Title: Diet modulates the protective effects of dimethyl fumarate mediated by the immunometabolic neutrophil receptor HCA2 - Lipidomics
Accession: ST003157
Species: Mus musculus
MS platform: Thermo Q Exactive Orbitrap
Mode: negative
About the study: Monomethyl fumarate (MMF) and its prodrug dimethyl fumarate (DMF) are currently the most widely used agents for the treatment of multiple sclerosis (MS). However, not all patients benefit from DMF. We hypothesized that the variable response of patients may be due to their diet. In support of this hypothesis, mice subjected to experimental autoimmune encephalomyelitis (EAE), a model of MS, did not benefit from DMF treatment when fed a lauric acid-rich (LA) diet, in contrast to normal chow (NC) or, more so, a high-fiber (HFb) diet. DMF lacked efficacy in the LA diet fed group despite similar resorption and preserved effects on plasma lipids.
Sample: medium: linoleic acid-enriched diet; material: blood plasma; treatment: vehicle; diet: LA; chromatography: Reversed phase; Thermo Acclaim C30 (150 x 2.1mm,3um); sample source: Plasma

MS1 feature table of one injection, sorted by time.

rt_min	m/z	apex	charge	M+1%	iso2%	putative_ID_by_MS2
1.19	1529.846	3.7e6	1	71	-
1.19	1485.821	3.4e6	1	69	37
1.19	1573.872	3.2e6	1	84	-
1.19	1441.795	2.9e6	1	73	-
1.19	1397.768	2.7e6	1	74	-
1.19	1618.901	2.6e6	-	-	-
1.19	1661.925	2.6e6	1	75	40
1.19	1705.951	2.2e6	-	-	-
1.19	1309.716	1.6e6	-	-	-
1.28	269.087	2.8e6	-	-	-
1.40	335.047	2.7e6	1	14	-
1.40	351.012	2.0e6	-	-	-
1.40	357.029	1.7e6	-	-	-
1.45	329.030	5.3e6	1	11	2
1.45	313.065	3.8e6	1	13	-
1.45	514.284	2.8e6	1	27	-
1.49	291.083	8.4e6	1	10	2	EDTA, C10H16N2O8 [M-H]-
1.58	407.280	2.7e6	1	29	-
1.58	315.127	1.4e6	-	-	-
1.61	343.995	9.4e6	1	13	3
1.61	329.047	2.4e6	1	10	6
1.61	405.264	1.3e6	1	27	-
1.79	484.268	6.6e6	1	24	5	LPC 12:0, C20H42NO7P [M+HCOO]-
1.79	424.247	1.5e6	1	22	-
1.94	265.148	3.1e6	1	12	4	C12H26O4S [M-H]-
2.01	297.153	1.4e6	1	20	5
2.26	311.168	3.6e6	1	17	4
2.30	512.299	2.5e7	1	26	5
2.30	452.278	4.9e6	1	26	5
2.30	562.315	4.6e6	1	32	6	LPC 18:3, C26H48NO7P [M+HCOO]-
2.30	502.293	1.7e6	1	31	-	C25H45NO7P-
2.35	619.288	5.9e6	1	33	7	LPI 20:4, C29H49O12P [M-H]-
2.45	538.314	3.8e7	1	28	5
2.45	612.330	2.2e7	1	37	7	LPC 22:6, C30H50NO7P [M+HCOO]-
2.45	552.309	1.2e7	1	33	-	C29H47NO7P-
2.45	478.293	9.8e6	1	24	5	C23H45NO7P-
2.45	1105.646	1.5e6	1	55	-
2.45	1031.632	1.5e6	1	48	-
2.50	1057.646	2.9e6	1	60	24
2.50	1081.646	2.5e6	1	65	-
2.54	588.330	8.5e7	1	33	7	LPC 20:4, C28H50NO7P [M+HCOO]-
2.54	1131.661	6.1e6	1	62	23
2.54	524.277	4.5e6	1	28	-	LPE 22:6, C27H44NO7P [M-H]-
2.54	582.283	2.4e6	-	-	-
2.54	632.356	1.9e6	-	-	-
2.54	1175.647	1.1e6	1	51	-
2.60	528.309	4.6e7	1	30	7	C27H47NO7P-
2.60	1107.662	2.0e7	1	57	21
2.60	325.184	3.5e6	1	19	-
2.60	303.232	3.5e6	1	26	-
2.60	1650.993	1.9e6	1	98	-
2.60	1694.978	1.1e6	1	69	-
2.64	564.330	3.0e8	1	30	6	LPC 18:2, C26H50NO7P [M+HCOO]-
2.64	504.309	1.5e8	1	27	5	C25H47NO7P-
2.64	1083.661	5.1e7	1	55	18
2.64	500.277	1.5e7	1	33	5
2.64	279.232	1.1e7	1	16	-
2.64	1602.991	9.5e6	1	93	51
2.64	1626.991	5.9e6	1	83	47
2.64	608.356	5.2e6	1	27	-
2.64	1019.610	3.2e6	1	70	22
2.64	578.345	2.9e6	1	37	-
2.64	2122.316	2.6e6	1	127	78
2.64	2146.313	1.9e6	1	102	100
2.64	1127.686	1.4e6	-	-	-
2.64	1043.610	1.2e6	-	-	-
2.68	558.283	9.6e6	1	26	-
2.68	632.318	2.1e6	1	34	-	C28H52NNaO11P-
2.68	526.314	1.7e6	1	27	-
2.68	1670.980	1.4e6	1	109	46
2.71	476.277	1.1e7	1	29	-
2.71	995.610	2.8e6	1	50	-
2.71	1151.645	2.6e6	1	60	-
2.76	534.283	5.6e6	1	34	7
2.83	552.330	2.5e6	1	32	-
2.83	621.304	2.4e6	1	29	-	LPI 20:3, C29H51O12P [M-H]-
2.83	492.309	1.1e6	1	21	-
2.86	1059.663	1.5e6	-	-	-
2.90	590.346	3.9e7	1	33	6	LPC 20:3, C28H52NO7P [M+HCOO]-
2.90	530.324	2.6e7	1	31	6
2.90	305.248	2.1e6	1	23	-
2.90	1135.693	1.7e6	1	63	31
2.90	1153.663	1.1e6	1	55	-
2.95	614.346	1.3e7	1	36	-	LPC 22:5, C30H52NO7P [M+HCOO]-
2.95	554.324	8.5e6	1	34	7
2.95	339.199	2.7e6	1	24	-
2.95	597.304	1.6e6	1	31	-	LPI 18:1, C27H51O12P [M-H]-
3.00	526.293	1.7e6	-	-	-	LPE 22:5, C27H46NO7P [M-H]-
3.00	584.299	1.1e6	-	-	-
3.10	540.330	3.2e8	1	27	6
3.10	480.309	1.1e8	1	26	4
3.10	1035.662	5.5e7	1	56	18
3.10	1530.992	1.1e7	1	78	44
3.10	584.356	4.4e6	1	35	-	C27H55NO10P-
3.10	255.233	4.1e6	-	-	-
3.10	554.345	3.0e6	1	28	-
3.10	1103.649	2.5e6	1	58	21
3.10	608.317	2.2e6	1	29	-
3.10	2076.336	1.6e6	1	69	78
3.10	1598.981	1.5e6	1	82	-
3.13	1085.678	1.2e7	1	56	-
3.13	1557.007	6.2e6	1	85	44
3.13	1581.007	3.4e6	1	79	-
3.13	2052.334	2.2e6	-	-	-
3.13	509.287	1.1e6	-	-	-
3.17	1061.677	2.4e7	1	57	18
3.17	1068.721	2.3e6	1	49	-
3.17	947.610	1.6e6	-	-	-
3.17	1607.022	1.1e6	1	131	-
3.17	1129.663	1.0e6	1	74	-
3.22	573.389	1.9e7	1	29	5
3.22	452.277	1.1e7	1	24	-
3.22	513.368	1.0e7	1	33	-
3.22	1583.021	5.0e6	1	93	37
3.22	1111.693	4.2e6	1	74	30
3.22	973.625	2.2e6	1	60	-
3.22	502.293	2.0e6	-	-	-
3.22	2104.365	1.9e6	-	-	-
3.22	560.298	1.2e6	-	-	-
3.22	616.361	1.2e6	-	-	-	LPC 22:4, C30H54NO7P [M+HCOO]-
3.22	556.339	1.1e6	-	-	-
3.27	566.345	3.1e8	1	28	6	C26H52NO7P [M+HCOO]-
3.27	506.324	1.6e8	1	28	5
3.27	1087.693	5.5e7	1	60	22
3.27	281.248	1.2e7	1	18	-
3.27	1609.038	1.1e7	1	89	43
3.27	1094.737	6.0e6	1	66	27
3.27	510.282	5.5e6	1	30	-
3.27	610.371	4.3e6	1	30	-
3.27	580.361	2.7e6	1	34	-
3.27	572.382	1.4e6	-	-	-
3.32	2131.384	3.7e6	1	65	-
3.32	1155.680	3.2e6	1	59	-
3.32	1677.026	1.5e6	1	112	54
3.35	478.293	1.1e7	1	25	-
3.35	485.337	6.7e6	1	25	-
3.35	536.298	5.2e6	1	24	-
3.35	543.342	3.2e6	1	25	-
3.35	999.642	2.8e6	1	50	14
3.35	634.333	2.6e6	1	34	-
3.35	1006.685	1.6e6	-	-	-
3.35	473.281	1.0e6	1	40	-
3.49	592.362	7.5e6	1	31	6	LPC 20:2, C28H54NO7P [M+HCOO]-
3.49	532.340	5.4e6	1	30	-	C27H51NO7P-
3.49	655.422	2.1e6	1	40	10
3.59	466.330	2.0e6	1	24	5	C23H49NO6P-
3.59	526.351	1.6e6	1	30	5
3.63	554.346	2.3e6	1	28	5
3.68	660.168	2.7e6	1	39	10
3.68	570.172	1.8e6	1	38	8
3.68	602.162	1.1e6	1	39	8
3.73	599.321	4.2e6	1	29	7	LPI 18:0, C27H53O12P [M-H]-
3.90	704.337	1.1e6	1	38	-
3.95	1227.699	2.4e6	-	-	-
3.98	1091.725	4.4e7	1	60	21
3.98	1615.086	1.2e7	1	90	41
3.98	1159.712	5.7e6	1	63	23
3.98	1683.075	4.3e6	1	89	39
3.98	2138.443	4.1e6	1	124	85
3.98	636.349	3.6e6	1	37	8	C28H54F3NO9P-
3.98	2662.797	2.4e6	1	96	-
3.98	2206.429	2.4e6	1	124	79
3.98	1751.060	1.4e6	1	101	52
4.02	568.362	2.4e8	1	31	6
4.02	508.340	1.5e8	1	29	5
4.02	283.264	1.1e7	1	24	3
4.02	612.388	2.7e6	1	43	9	C29H59NO10P-
4.02	582.377	2.0e6	1	33	-
4.06	480.309	1.9e7	1	26	5
4.06	538.315	1.1e7	1	30	-
4.06	594.377	7.1e6	1	37	6	LPC 20:1, C28H56NO7P [M+HCOO]-
4.06	534.356	5.8e6	1	27	6
4.06	1003.673	3.2e6	1	52	16
4.06	1117.741	2.1e6	1	71	26
4.06	1228.702	1.3e6	-	-	-
4.06	1527.035	1.2e6	1	82	33
4.38	522.358	1.2e6	1	31	6	C26H53NO7P-
4.69	655.424	1.9e6	1	44	10	C39H59O8-
4.84	596.395	1.4e6	1	30	6
4.84	536.373	1.2e6	1	30	5	C27H55NO7P-
4.86	666.437	2.1e6	1	39	9	PC 24:0, C32H64NO8P [M+HCOO]-
4.86	606.415	1.2e6	1	34	7
4.98	1314.717	1.5e6	1	77	33
5.01	465.304	1.4e8	1	30	3
5.01	953.598	8.9e6	1	54	26
5.01	533.292	5.6e6	1	34	5
5.01	931.617	3.7e6	1	67	24
5.01	343.995	2.1e6	-	-	-
5.01	1441.890	1.8e6	1	103	57
5.01	601.279	1.8e6	1	30	5
5.01	1089.573	1.7e6	1	43	27
5.04	1021.586	2.7e6	1	64	28
5.04	550.282	1.6e6	1	27	-
5.04	669.267	1.2e6	1	34	12
5.09	577.318	1.1e6	-	-	-
5.12	752.515	1.5e6	1	44	9
5.12	778.530	1.2e6	-	-	-
5.22	915.601	2.8e6	1	60	22	C56H83O10-
5.26	508.357	1.2e6	1	31	6
5.29	467.321	1.1e6	1	30	4
5.69	605.407	3.7e6	1	41	-	C35H57O8-
5.73	691.504	7.3e6	1	41	10	C36H72N2O8P-
5.73	631.483	4.6e6	1	38	9	C34H68N2O6P-
5.73	762.535	1.6e6	1	54	16
5.78	736.520	5.8e7	1	50	13
5.78	694.467	4.8e6	1	42	10	PC 26:0, C34H68NO8P [M+HCOO]-
5.78	804.507	4.4e6	1	49	23
5.78	634.446	1.8e6	1	39	-
5.78	872.495	1.4e6	1	72	-
5.78	803.533	1.2e6	1	25	-
5.78	940.482	1.0e6	1	53	-
5.83	717.520	2.0e6	1	38	-
5.83	343.995	1.7e6	1	10	-
5.83	383.189	1.4e6	-	-	-
5.88	1342.749	2.5e6	-	-	-
6.10	560.436	2.5e6	1	34	5
6.17	780.547	1.2e6	1	49	15
6.21	746.500	1.7e6	1	43	12
6.26	604.463	2.0e6	1	38	6
6.35	750.538	1.3e6	1	48	11
6.38	704.533	2.2e6	1	36	-	C38H75NO10 [M-H]-
6.43	555.463	1.1e6	1	36	7
6.50	574.451	1.5e7	1	37	6
6.69	618.478	2.7e6	1	38	7
6.90	719.535	2.1e7	1	44	11	SM 32:1;O2, C37H75N2O6P [M+HCOO]-
6.90	659.513	9.8e6	1	40	10
6.90	787.522	2.5e6	1	53	15	C39H77N2NaO10P-
6.90	855.508	1.8e6	1	46	-
6.90	923.497	1.2e6	1	40	-
6.95	822.529	3.7e6	1	51	-	PC 36:6, C44H76NO8P [M+HCOO]-
6.95	686.521	1.0e6	1	44	15	C38H72NO9-
7.00	764.550	1.5e7	1	51	14
7.00	832.538	1.0e6	1	55	17
7.05	722.498	1.8e7	1	44	11	PC 28:0, C36H72NO8P [M+HCOO]-
7.05	1370.778	1.6e7	1	73	35	C65H116N3O27-
7.05	662.477	5.1e6	1	39	9	C35H69NO8P-
7.05	915.599	1.8e6	1	57	20
7.05	1438.766	1.6e6	1	81	43
7.05	790.485	1.1e6	1	41	-	C38H74NNaO12P-
7.05	1191.769	1.1e6	1	75	-
7.09	848.545	4.2e6	1	54	-	PC 38:7, C46H78NO8P [M+HCOO]-
7.09	898.560	3.6e6	1	61	18	C50H80NO8P [M+HCOO]-
7.14	745.551	1.6e7	1	46	11	C40H78N2O8P-
7.14	685.529	6.2e6	1	39	9	C38H74N2O6P-
7.14	813.538	1.8e6	1	49	-	C41H79N2NaO10P-
7.14	881.523	1.3e6	1	47	-	PI 38:6, C47H79O13P [M-H]-
7.19	748.514	1.0e7	1	42	11	PC 30:1, C38H74NO8P [M+HCOO]-
7.19	688.492	2.3e6	1	42	9
7.29	798.530	1.4e7	1	48	13	PC 34:4, C42H76NO8P [M+HCOO]-
7.29	738.509	2.1e6	1	48	-
7.29	670.527	2.0e6	1	40	-	C38H72NO8-
7.29	716.533	1.5e6	-	-	-
7.29	866.517	1.3e6	1	49	-	C44H78NNaO12P-
7.38	874.561	1.0e7	1	54	17
7.38	588.467	8.8e6	1	37	6
7.38	942.548	1.1e6	1	49	15
7.44	824.545	1.4e7	1	50	-	PC 36:5, C44H78NO8P [M+HCOO]-
7.44	764.525	1.6e6	1	47	-
7.44	652.456	1.3e6	1	37	-	LPC 24:0, C32H66NO7P [M+HCOO]-
7.44	892.532	1.1e6	1	56	-
7.49	774.529	4.1e7	1	45	12	PC 32:2, C40H76NO8P [M+HCOO]-
7.49	714.508	7.2e6	1	43	11	C39H74NO8P [M-H]-
7.49	842.517	3.1e6	1	46	13	C42H78NNaO12P-
7.49	910.504	1.8e6	1	43	12
7.49	831.503	1.1e6	1	46	-
7.54	881.519	4.3e6	1	49	15
7.66	800.545	2.9e7	1	51	14	PC 34:3, C42H78NO8P [M+HCOO]-
7.66	733.551	9.5e6	1	44	10
7.66	740.524	4.3e6	1	43	12	C41H76NO8P [M-H]-
7.66	673.529	3.9e6	1	39	8
7.66	868.533	1.9e6	1	58	-	C44H80NNaO12P-
7.66	765.577	1.3e6	1	42	-
7.66	936.520	1.1e6	1	69	19
7.70	850.561	2.9e7	1	54	15	PC 38:6, C46H80NO8P [M+HCOO]-
7.70	807.503	4.0e6	1	45	12	PI 32:1, C41H77O13P [M-H]-
7.70	790.541	2.5e6	1	46	14
7.70	736.491	1.4e6	1	49	-	PE 36:5, C41H72NO8P [M-H]-
7.77	778.569	4.1e6	1	46	-
7.77	918.549	2.5e6	1	55	16	C48H82NNaO12P-
7.77	986.536	1.3e6	1	59	16
7.82	732.564	8.6e6	-	-	-
7.87	857.519	7.1e7	1	50	14
7.87	925.507	4.9e6	1	47	15
7.87	763.561	2.4e6	1	44	-
7.87	993.494	1.9e6	1	46	-
7.87	1717.049	1.2e6	1	46	-
7.93	1639.079	1.5e6	1	98	56
7.93	602.482	1.4e6	1	34	-
7.97	826.561	6.5e7	1	50	14
7.97	883.535	2.8e7	1	52	16	PI 38:5, C47H81O13P [M-H]-
7.97	766.540	6.8e6	1	52	14
7.97	894.548	4.3e6	1	51	15
7.97	1608.119	1.9e6	1	94	48
7.97	1665.094	1.1e6	1	108	69
8.04	900.577	3.2e6	1	53	17	PC 42:9, C50H82NO8P [M+HCOO]-
8.04	812.546	1.9e6	1	39	-
8.04	951.522	1.9e6	1	50	18	C48H81NaO15P-
8.04	962.536	1.7e6	1	57	20
8.08	833.519	1.6e7	1	48	14	PI 34:2, C43H79O13P [M-H]-
8.08	716.569	2.7e6	1	45	-
8.08	762.574	2.0e6	-	-	-
8.08	901.508	1.5e6	1	46	-
8.08	684.542	1.4e6	-	-	-
8.20	820.515	3.6e6	1	52	15
8.20	860.538	1.9e6	1	33	-
8.20	838.561	1.1e6	1	52	-
8.26	788.546	5.4e6	1	44	-
8.26	868.533	2.3e6	1	48	13
8.26	1173.761	2.2e6	1	87	-
8.26	936.520	1.4e6	1	57	-
8.31	800.545	2.9e7	1	49	13	PC 34:3, C42H78NO8P [M+HCOO]-
8.31	1175.776	7.3e6	1	77	32	C73H107O12-
8.31	740.524	4.1e6	1	46	12	C41H76NO8P [M-H]-
8.35	986.535	1.5e6	1	55	27
8.41	850.561	2.0e8	1	53	18	PC 38:6, C46H80NO8P [M+HCOO]-
8.41	790.539	1.9e7	1	49	16	C45H78NO8P [M-H]-
8.41	1553.125	1.1e7	1	100	58
8.41	1656.121	8.6e6	1	103	66
8.41	918.548	5.1e6	1	59	26	C48H82NNaO12P-
8.41	815.555	4.1e6	-	-	-
8.41	829.567	2.7e6	1	27	-
8.41	1621.113	2.5e6	1	94	50
8.41	814.561	2.4e6	-	-	-
8.41	2358.676	2.1e6	-	-	-
8.41	2360.684	2.1e6	1	63	31
8.41	864.575	2.0e6	1	51	-	PC 38:6, C46H80NO8P [M+CH3COO]-
8.41	1724.107	1.7e6	1	122	79
8.41	602.483	1.6e6	1	32	-
8.41	1606.103	1.3e6	1	119	-
8.41	894.586	1.3e6	1	63	22
8.41	2428.669	1.1e6	1	53	-
8.47	747.566	1.2e8	1	45	12
8.47	687.545	4.3e7	1	42	10
8.47	1450.132	4.2e6	1	87	46
8.47	714.553	4.0e6	1	38	-	C40H77NO9 [M-H]-
8.47	760.557	1.9e6	-	-	-
8.53	876.576	4.5e7	1	54	17	PC 40:7, C48H82NO8P [M+HCOO]-
8.53	750.529	3.1e7	1	45	12	PC 30:0, C38H76NO8P [M+HCOO]-
8.53	690.508	7.4e6	1	40	10	C37H73NO8P-
8.53	859.534	5.5e6	1	54	17	PI 36:3, C45H81O13P [M-H]-
8.53	816.556	4.4e6	1	43	10
8.53	1682.135	2.3e6	1	101	74
8.53	820.572	1.9e6	1	43	15
8.53	1557.089	1.7e6	-	-	-
8.53	1579.143	1.5e6	1	102	61
8.53	1454.095	1.3e6	-	-	-
8.60	796.513	1.1e7	1	42	13
8.60	944.563	1.5e6	1	67	20
8.66	782.638	3.0e7	1	48	12
8.66	722.617	7.4e6	1	45	11
8.66	1398.810	3.9e6	1	84	-
8.66	885.548	2.0e6	1	51	18	PI 38:4, C47H83O13P [M-H]-
8.66	1582.095	1.5e6	1	86	-
8.66	1482.072	1.4e6	1	87	-
8.66	850.624	1.3e6	1	48	-
8.66	781.632	1.2e6	-	-	-
8.71	776.545	1.6e8	1	46	12
8.71	716.524	2.9e7	1	42	12
8.71	1508.089	7.8e6	1	94	44
8.71	822.530	7.5e6	1	48	-
8.71	844.532	4.3e6	1	47	-
8.71	871.535	1.8e6	-	-	-	PI 37:4, C46H81O13P [M-H]-
8.71	1577.080	1.8e6	-	-	-
8.71	790.564	1.1e6	-	-	-
8.78	1558.104	1.5e7	1	97	-
8.78	773.582	3.3e6	1	45	10	SM 36:2;O2, C41H81N2O6P [M+HCOO]-
8.78	2339.657	2.7e6	1	142	-
8.78	1410.063	2.5e6	-	-	-
8.78	627.499	2.0e6	1	50	-
8.78	1626.091	1.4e6	1	107	-
8.78	2289.643	1.2e6	1	106	90
8.84	826.561	4.7e8	1	50	-
8.84	766.539	5.6e7	1	49	-
8.84	1608.120	3.9e7	1	96	53
8.84	762.508	9.9e6	1	52	13	PE 38:6, C43H74NO8P [M-H]-
8.84	894.548	6.8e6	1	43	-
8.84	2389.671	5.8e6	1	129	104
8.84	840.575	5.0e6	1	46	14
8.84	870.587	3.1e6	1	56	-
8.84	1676.108	2.9e6	1	98	59
8.84	2365.671	1.9e6	1	117	-
8.90	740.547	3.6e7	1	41	-
8.90	1634.135	1.3e7	1	97	51
8.90	1522.106	2.8e6	1	87	51
8.90	772.514	2.5e6	1	46	-
8.90	2415.685	2.3e6	1	142	-
8.90	739.541	2.2e6	-	-	-
8.90	1526.123	1.4e6	-	-	-
8.97	852.576	1.3e8	1	53	15	PC 38:5, C46H82NO8P [M+HCOO]-
8.97	792.556	1.1e7	1	50	12
8.97	698.558	8.8e6	1	51	-	C40H76NO8-
8.97	1660.152	3.6e6	1	105	-
8.97	920.564	3.3e6	1	48	-	C48H84NNaO12P-
8.97	788.523	2.2e6	1	53	-	PE 40:7, C45H76NO8P [M-H]-
8.97	866.591	1.5e6	-	-	-	C48H85NO10P-
8.97	1652.111	1.3e6	1	88	-
9.03	1611.134	1.2e7	-	-	-
9.03	1584.120	1.0e7	1	104	-
9.03	2367.682	3.2e6	1	142	-
9.03	2341.672	3.1e6	1	131	-
